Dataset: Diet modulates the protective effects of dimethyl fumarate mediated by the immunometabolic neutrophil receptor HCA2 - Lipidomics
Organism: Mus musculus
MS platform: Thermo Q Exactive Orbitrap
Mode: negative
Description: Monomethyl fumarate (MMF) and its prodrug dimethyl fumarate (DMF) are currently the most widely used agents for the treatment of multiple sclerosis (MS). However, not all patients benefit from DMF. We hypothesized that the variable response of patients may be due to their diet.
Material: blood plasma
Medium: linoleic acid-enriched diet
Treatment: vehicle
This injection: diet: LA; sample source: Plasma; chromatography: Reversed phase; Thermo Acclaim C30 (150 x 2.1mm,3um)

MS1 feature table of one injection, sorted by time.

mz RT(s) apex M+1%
1092.646 834 9.5e4 -
673.576 834 9.5e4 -
700.614 834 9.1e4 -
1076.711 834 7.2e4 -
1686.878 834 5.7e4 -
740.526 834 5.5e4 -
1387.565 834 4.8e4 -
1452.899 838 1.3e5 -
1219.809 838 1.2e5 57
624.560 838 8.8e4 -
716.563 838 4.7e4 -
788.584 840 5.3e5 49
828.595 840 3.1e5 52
820.612 840 2.1e5 54
846.568 840 2.0e5 49
849.674 840 1.9e5 60
856.572 840 7.8e4 -
896.585 840 6.2e4 -
917.662 840 3.9e4 -
1500.920 843 4.1e5 83
918.663 843 1.7e5 58
874.680 843 1.6e5 -
914.556 843 1.0e5 -
982.544 843 8.8e4 -
1050.531 843 7.0e4 -
936.635 843 5.9e4 -
1118.517 843 4.3e4 -
868.648 846 4.4e5 -
930.655 846 3.6e5 52
1265.814 846 3.6e5 72
820.552 846 2.4e5 46
852.634 846 2.3e5 52
888.539 846 1.4e5 38
998.642 846 1.2e5 -
906.694 846 9.9e4 -
766.579 846 9.3e4 47
956.527 846 9.3e4 -
1333.802 846 7.7e4 77
1024.514 846 7.3e4 -
1004.623 846 4.7e4 -
842.632 849 5.5e5 -
757.625 849 2.6e5 46
662.612 849 8.8e4 48
864.617 849 7.7e4 48
802.644 849 7.4e4 -
708.618 849 6.5e4 -
910.619 849 5.3e4 -
1066.626 849 4.9e4 -
735.504 849 4.8e4 -
756.639 849 4.5e4 -
786.605 850 6.1e5 46
1050.590 850 5.3e5 52
1088.606 850 2.1e5 90
667.515 850 2.0e5 -
812.585 850 2.0e5 47
824.621 850 1.7e5 56
1178.783 850 9.9e4 -
1292.570 850 6.9e4 110
972.573 850 6.4e4 58
890.651 850 4.8e4 -
1046.589 850 4.2e4 -
982.602 854 6.9e5 55
952.631 854 4.9e5 77
1118.577 854 3.9e5 56
1020.618 854 3.1e5 84
870.566 854 3.0e5 61
1186.565 854 2.7e5 60
938.555 854 1.7e5 56
869.683 854 1.6e5 56
1322.539 854 1.4e5 54
1156.594 854 1.4e5 108
1006.541 854 1.1e5 57
1390.526 854 1.1e5 61
1193.793 854 1.0e5 71
1224.580 854 9.4e4 97
1074.527 854 7.8e4 66
1040.559 854 7.1e4 52
1458.517 854 6.7e4 67
1142.514 854 6.0e4 -
1176.533 854 5.6e4 -
1108.544 854 5.4e4 63
1147.786 854 5.3e4 -
1067.577 854 4.5e4 -
1128.531 854 4.4e4 -
1244.523 854 4.3e4 -
1336.553 854 4.1e4 -
892.648 855 6.9e5 58
838.600 855 5.3e5 52
908.645 855 4.5e5 57
910.658 855 3.7e5 -
1254.551 855 1.9e5 68
906.587 855 1.3e5 55
960.637 855 1.2e5 51
1028.626 855 7.3e4 54
1088.839 855 4.9e4 68
1135.563 855 4.8e4 48
1096.615 855 4.4e4 90
1164.601 855 4.3e4 -
830.633 858 3.2e5 49
884.685 858 1.5e5 62
